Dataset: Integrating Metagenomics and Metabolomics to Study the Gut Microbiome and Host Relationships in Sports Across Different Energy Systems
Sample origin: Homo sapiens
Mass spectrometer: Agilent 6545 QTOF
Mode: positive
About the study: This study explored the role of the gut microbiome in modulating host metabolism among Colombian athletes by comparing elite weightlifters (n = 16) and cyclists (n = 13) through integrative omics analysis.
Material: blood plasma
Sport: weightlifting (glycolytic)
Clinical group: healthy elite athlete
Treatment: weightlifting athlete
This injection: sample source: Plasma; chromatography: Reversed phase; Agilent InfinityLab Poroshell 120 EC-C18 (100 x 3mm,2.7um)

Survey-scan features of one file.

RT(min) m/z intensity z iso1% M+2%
17.37 435.348 5.8e3 - - -
17.37 864.487 5.2e3 - - -
17.37 516.423 3.8e3 - - -
17.37 728.552 3.2e3 - - -
17.37 742.646 3.1e3 - - -
17.37 446.121 2.2e3 - - -
17.37 549.452 2.2e3 - - -
17.37 719.576 1.5e3 - - -
17.38 271.319 3.2e3 - - -
17.38 939.030 2.1e3 - - -
17.38 868.515 1.8e3 - - -
17.38 910.520 1.8e3 - - -
17.38 953.706 1.7e3 3 106 -
17.38 790.694 1.6e3 - - -
17.38 826.627 1.5e3 - - -
17.38 592.464 1.4e3 - - -
17.40 101.060 6.7e3 - - -
17.40 924.351 3.4e3 - - -
17.40 111.044 3.2e3 - - -
17.40 355.285 2.2e3 - - -
17.40 927.329 2.2e3 - - -
17.40 823.604 2.1e3 - - -
17.40 549.411 1.8e3 - - -
17.40 880.329 1.6e3 - - -
17.42 883.497 5.3e3 - - -
17.42 791.625 2.9e3 - - -
17.42 601.527 2.8e3 - - -
17.42 1056.297 2.4e3 - - -
17.42 280.236 2.2e3 - - -
17.42 540.448 2.0e3 - - -
17.43 865.490 3.6e3 - - -
17.43 928.000 2.3e3 - - -
17.43 774.658 1.9e3 - - -
17.43 902.478 1.7e3 - - -
17.43 1059.295 1.7e3 - - -
17.43 512.415 1.6e3 - - -
17.45 312.327 4.7e3 - - -
17.45 924.015 2.3e3 - - -
17.45 589.445 2.3e3 - - -
17.45 974.475 2.0e3 - - -
17.45 332.351 1.6e3 - - -
17.45 311.294 1.5e3 - - -
17.45 850.661 1.3e3 - - -
17.46 920.455 4.7e3 1 60 -
17.46 773.629 4.0e3 - - -
17.46 794.724 2.4e3 - - -
17.46 800.522 1.6e3 - - -
17.48 821.615 3.7e3 - - -
17.48 1015.269 2.8e3 - - -
17.48 566.413 2.4e3 - - -
17.48 842.620 2.2e3 - - -
17.48 848.652 2.1e3 - - -
17.48 598.512 2.0e3 - - -
17.48 545.419 1.9e3 - - -
17.48 122.054 1.8e3 - - -
17.48 748.598 1.8e3 - - -
17.48 824.769 1.6e3 - - -
17.50 972.466 4.9e3 - - -
17.50 212.238 2.5e3 - - -
17.50 796.695 2.4e3 - - -
17.50 1057.295 1.7e3 - - -
17.50 776.609 1.7e3 - - -
17.51 109.101 6.6e3 - - -
17.51 150.027 6.3e3 - - -
17.51 121.101 4.6e3 - - -
17.51 139.112 3.8e3 - - -
17.51 561.488 3.7e3 1 46 -
17.51 674.506 3.7e3 - - -
17.51 537.396 2.9e3 - - -
17.51 685.438 2.7e3 - - -
17.51 862.787 2.7e3 - - -
17.51 599.465 2.5e3 - - -
17.51 265.253 2.4e3 - - -
17.51 373.100 2.3e3 - - -
17.51 615.457 2.2e3 - - -
17.51 447.347 1.8e3 - - -
17.51 880.666 1.8e3 - - -
17.51 600.469 1.7e3 - - -
17.53 170.154 8.6e3 - - -
17.53 97.101 8.6e3 - - -
17.53 254.249 8.1e3 - - -
17.53 184.170 7.7e3 - - -
17.53 268.264 7.7e3 - - -
17.53 69.070 7.1e3 - - -
17.53 212.202 7.0e3 - - -
17.53 156.139 6.7e3 - - -
17.53 296.296 6.4e3 - - -
17.53 142.123 6.2e3 - - -
17.53 135.117 6.1e3 - - -
17.53 431.353 4.6e3 - - -
17.53 1000.789 4.6e3 1 70 -
17.53 515.414 4.5e3 - - -
17.53 107.086 4.3e3 - - -
17.53 100.076 4.2e3 - - -
17.53 149.133 4.1e3 - - -
17.53 57.070 3.9e3 - - -
17.53 111.117 3.5e3 - - -
17.53 95.086 3.4e3 - - -
17.53 163.149 2.8e3 - - -
17.53 123.117 2.8e3 - - -
17.53 900.802 2.7e3 1 56 -
17.53 874.787 2.6e3 - - -
17.53 656.511 2.5e3 - - -
17.53 532.440 2.5e3 - - -
17.53 601.480 1.9e3 - - -
17.53 1075.305 1.8e3 - - -
17.53 279.160 1.7e3 - - -
17.55 398.342 3.4e3 - - -
17.55 523.437 2.9e3 - - -
17.55 866.499 2.7e3 - - -
17.55 822.755 2.5e3 - - -
17.55 849.775 2.0e3 - - -
17.55 942.342 1.5e3 - - -
17.55 616.466 1.5e3 - - -
17.56 730.644 2.3e3 - - -
17.56 740.675 2.2e3 - - -
17.56 752.521 2.1e3 - - -
17.56 816.702 1.8e3 - - -
17.56 556.443 1.6e3 - - -
17.56 902.481 1.5e3 - - -
17.58 922.462 2.3e3 - - -
17.58 812.734 2.3e3 - - -
17.58 724.533 1.8e3 - - -
17.60 753.578 2.7e3 - - -
17.60 724.525 2.4e3 - - -
17.60 800.537 2.3e3 - - -
17.60 535.472 2.0e3 - - -
17.60 854.618 1.9e3 - - -
17.60 755.563 1.8e3 - - -
17.60 184.111 1.3e3 - - -
17.61 628.376 5.5e3 1 47 -
17.61 778.577 3.6e3 - - -
17.61 909.510 3.1e3 - - -
17.61 706.583 2.9e3 - - -
17.61 809.737 1.9e3 - - -
17.61 560.476 1.5e3 - - -
17.61 817.642 1.3e3 - - -
17.63 347.178 5.3e3 - - -
17.63 872.540 4.5e3 - - -
17.63 793.054 2.3e3 - - -
17.63 712.547 1.9e3 - - -
17.63 793.655 1.9e3 - - -
17.63 757.674 1.4e3 - - -
17.65 682.635 2.9e3 - - -
17.65 944.470 2.1e3 1 66 -
17.66 579.499 7.2e3 1 50 -
17.66 707.543 5.9e3 - - -
17.66 816.640 3.0e3 - - -
17.66 773.653 2.9e3 - - -
17.66 598.513 2.4e3 - - -
17.66 910.517 1.8e3 - - -
17.68 850.560 2.1e3 - - -
17.68 830.611 2.1e3 - - -
17.68 557.455 1.9e3 - - -
17.68 675.540 1.8e3 - - -
17.68 854.628 1.6e3 - - -
17.68 844.523 1.6e3 - - -
17.70 814.686 5.0e3 - - -
17.70 821.586 3.5e3 - - -
17.70 717.587 2.5e3 - - -
17.70 597.452 1.7e3 - - -
17.70 828.598 1.7e3 - - -
17.70 710.540 1.5e3 - - -
17.71 341.018 8.4e3 1 33 21
17.71 973.468 3.7e3 - - -
17.71 62.929 3.2e3 - - -
17.71 765.559 2.9e3 - - -
17.71 873.543 2.8e3 - - -
17.71 814.571 2.7e3 - - -
17.71 297.083 2.6e3 - - -
17.71 299.061 2.4e3 - - -
17.71 207.033 2.1e3 - - -
17.71 886.521 1.8e3 - - -
17.71 541.122 1.6e3 - - -
17.73 577.483 5.4e3 - - -
17.73 595.495 4.8e3 - - -
17.73 755.542 3.6e3 - - -
17.73 856.716 2.7e3 - - -
17.73 720.591 2.5e3 - - -
17.73 733.616 2.3e3 - - -
17.73 326.966 2.3e3 - - -
17.73 835.669 2.2e3 - - -
17.73 792.678 1.8e3 - - -
17.75 820.582 6.7e3 - - -
17.75 221.085 5.3e3 - - -
17.75 817.593 4.6e3 - - -
17.75 507.104 3.2e3 - - -
17.75 520.184 3.1e3 - - -
17.75 748.603 2.3e3 - - -
17.75 794.057 2.2e3 - - -
17.75 225.043 2.1e3 - - -
17.76 223.064 4.5e3 - - -
17.76 391.285 4.5e3 - - -
17.76 149.059 3.2e3 - - -
17.76 557.096 2.9e3 - - -
17.76 874.555 2.3e3 - - -
17.76 850.668 2.3e3 - - -
17.76 840.630 2.2e3 - - -
17.76 97.102 2.2e3 - - -
17.76 719.577 1.9e3 - - -
